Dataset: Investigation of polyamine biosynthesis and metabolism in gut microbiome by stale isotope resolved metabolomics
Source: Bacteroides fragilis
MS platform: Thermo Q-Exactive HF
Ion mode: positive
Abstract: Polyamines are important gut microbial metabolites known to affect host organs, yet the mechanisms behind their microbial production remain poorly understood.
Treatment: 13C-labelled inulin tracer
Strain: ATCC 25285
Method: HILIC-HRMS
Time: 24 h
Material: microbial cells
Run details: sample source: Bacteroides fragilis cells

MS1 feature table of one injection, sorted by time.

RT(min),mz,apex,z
2.41,90.055,2.8e5,-
2.42,60.045,2.7e5,-
2.44,391.494,6.8e5,-
2.45,357.716,2.9e5,-
2.45,347.627,2.9e5,-
2.45,237.123,2.4e5,-
2.46,185.092,1.6e6,-
2.46,166.077,2.9e5,-
2.47,320.700,7.0e5,-
2.47,352.230,2.5e5,-
2.47,130.159,2.4e6,1
2.47,166.053,1.2e6,-
2.47,389.253,7.6e5,3
2.47,252.109,7.3e5,-
2.47,431.384,5.8e5,1
2.47,103.055,5.6e5,-
2.47,347.226,5.1e5,-
2.47,375.321,4.7e5,-
2.47,131.081,4.0e5,-
2.47,434.032,3.5e5,-
2.47,228.232,3.3e5,-
2.47,131.049,2.9e5,-
2.47,374.578,2.8e5,-
2.47,154.050,2.6e5,-
2.47,295.128,2.4e5,-
2.49,278.185,2.8e6,-
2.49,318.300,2.2e6,1
2.49,374.362,2.0e6,-
2.49,245.113,1.7e6,1
2.49,194.085,1.6e6,-
2.49,346.331,1.1e6,-
2.49,402.394,1.0e6,1
2.49,391.745,7.8e5,-
2.49,294.861,7.7e5,3
2.49,157.061,7.2e5,-
2.49,230.103,7.1e5,-
2.49,218.084,5.0e5,-
2.49,447.357,4.8e5,-
2.49,298.096,3.2e5,-
2.49,216.196,3.1e5,-
2.49,357.355,2.9e5,-
2.49,248.113,2.9e5,-
2.49,426.276,2.8e5,-
2.49,524.394,2.7e5,-
2.49,313.597,2.7e5,-
2.49,441.412,2.7e5,-
2.49,262.839,2.6e5,-
2.49,79.022,2.5e5,-
2.49,539.318,2.4e5,-
2.49,118.050,4.0e5,-
2.49,334.479,2.8e5,-
2.49,277.139,2.5e5,-
2.50,580.290,6.6e5,1
2.50,100.040,5.0e5,-
2.50,304.872,3.9e5,-
2.50,158.045,3.5e5,-
2.50,434.283,2.7e5,-
2.51,503.420,8.8e5,1
2.51,391.996,3.7e5,-
2.51,280.520,3.1e5,-
2.51,390.357,2.5e5,-
2.52,268.104,1.1e6,-
2.52,362.986,6.5e5,-
2.52,156.077,6.4e5,-
2.53,347.427,6.4e5,-
2.53,370.032,4.4e5,-
2.53,462.289,4.0e5,-
2.54,121.084,9.3e5,-
2.54,260.197,5.2e5,-
2.54,419.774,3.8e5,-
2.54,758.220,3.1e5,-
2.54,91.055,2.4e5,-
2.55,224.128,9.2e5,-
2.55,198.088,4.3e5,-
2.55,194.117,4.1e5,-
2.55,347.335,2.4e5,-
2.56,139.050,1.3e6,-
2.56,86.061,7.9e5,-
2.56,363.237,6.4e5,-
2.56,320.951,5.7e5,-
2.56,336.719,3.7e5,-
2.56,127.050,3.6e5,-
2.56,462.790,3.1e5,-
2.56,284.025,2.7e5,-
2.57,144.102,1.2e6,-
2.57,404.373,6.0e5,-
2.57,246.181,5.9e5,-
2.57,292.442,5.4e5,-
2.57,532.439,5.1e5,-
2.57,222.112,3.7e5,-
2.57,182.092,3.4e5,-
2.57,404.263,3.3e5,-
2.57,170.092,3.3e5,-
2.57,329.352,2.8e5,-
2.57,133.061,2.5e5,-
2.58,327.337,1.2e6,-
2.58,214.091,5.9e5,-
2.58,292.192,5.6e5,-
2.58,362.297,3.5e5,-
2.58,426.276,2.5e5,-
2.59,332.871,8.3e5,-
2.59,427.598,6.7e5,-
2.59,587.543,2.5e5,-
2.59,260.124,2.4e5,-
2.59,434.282,2.4e5,-
2.60,462.378,5.0e5,1
2.60,708.510,4.2e5,-
2.60,370.434,3.7e5,-
2.60,337.053,2.5e5,-
2.61,404.062,2.6e5,-
2.61,290.791,2.6e5,-
2.62,132.096,5.4e5,-
2.62,403.862,3.5e5,-
2.63,642.602,1.1e6,1
2.63,278.687,1.1e6,-
2.63,413.373,1.0e6,-
2.63,584.560,6.0e5,-
2.63,132.107,4.8e5,-
2.63,336.887,4.4e5,-
2.63,462.539,3.6e5,-
2.63,387.358,2.6e5,-
2.64,132.107,5.3e5,-
2.64,461.358,3.6e5,-
2.64,586.567,2.6e5,-
2.64,570.545,2.5e5,-
2.65,614.571,1.4e6,-
2.66,343.210,2.4e5,-
2.67,132.096,5.8e5,-
2.67,383.915,3.6e5,3
2.68,546.305,1.7e6,1
2.68,415.389,2.8e5,-
2.68,585.564,2.6e5,-
2.68,460.698,2.5e5,-
2.69,490.410,6.9e5,1
2.69,290.591,5.3e5,-
2.69,375.366,4.9e5,-
2.69,160.133,3.8e5,-
2.69,414.377,2.9e5,-
2.70,259.113,9.2e5,1
2.70,470.439,8.5e5,-
2.70,87.100,6.4e5,-
2.71,517.421,4.8e5,-
2.71,313.597,3.2e5,-
2.71,400.378,2.4e5,-
2.72,426.869,4.0e5,-
2.72,360.212,3.5e5,-
2.72,426.668,3.1e5,-
2.72,579.534,2.8e5,-
2.73,469.436,2.9e6,-
2.73,355.368,1.7e6,-
2.73,427.264,6.4e5,-
2.73,146.117,4.8e5,-
2.73,557.533,3.4e5,-
2.73,521.657,3.1e5,-
2.74,132.188,7.0e5,-
2.74,132.108,6.5e5,-
2.74,133.032,5.2e5,-
2.74,384.417,3.4e5,-
2.74,756.669,2.5e5,-
2.75,586.540,5.9e5,-
2.75,195.088,5.0e5,-
2.75,728.639,4.9e5,1
2.75,132.015,4.7e5,-
2.80,355.892,3.6e5,-
2.80,402.921,2.9e5,-
2.83,74.097,3.5e5,-
2.85,132.096,4.9e5,-
2.85,403.255,3.6e5,-
2.85,263.081,2.6e5,-
2.85,462.790,2.5e5,-
2.86,536.576,4.1e5,-
2.86,336.719,3.2e5,-
2.86,304.874,2.8e5,-
2.87,132.109,3.3e5,-
2.92,369.812,3.0e5,-
2.93,358.367,2.9e6,-
2.93,138.055,2.9e5,-
2.93,403.088,2.7e5,-
2.94,404.062,2.5e5,-
2.98,185.128,4.4e5,-
3.00,59.061,1.3e6,-
3.00,253.154,2.9e5,-
3.01,359.371,6.8e5,-
3.01,615.574,6.2e5,-
3.01,403.255,3.1e5,-
3.03,373.362,2.5e5,-
3.04,370.233,5.0e5,-
3.05,356.352,9.8e5,-
3.05,198.128,6.2e5,1
3.05,508.545,4.2e5,-
3.06,60.056,4.4e5,-
3.07,104.071,1.6e6,-
3.09,310.310,8.9e5,-
3.09,221.671,3.2e5,-
3.09,167.081,2.7e5,-
3.10,304.872,3.7e5,-
3.11,114.066,1.3e6,-
3.11,298.114,5.5e5,-
3.12,355.724,2.7e5,-
3.13,262.237,3.1e5,-
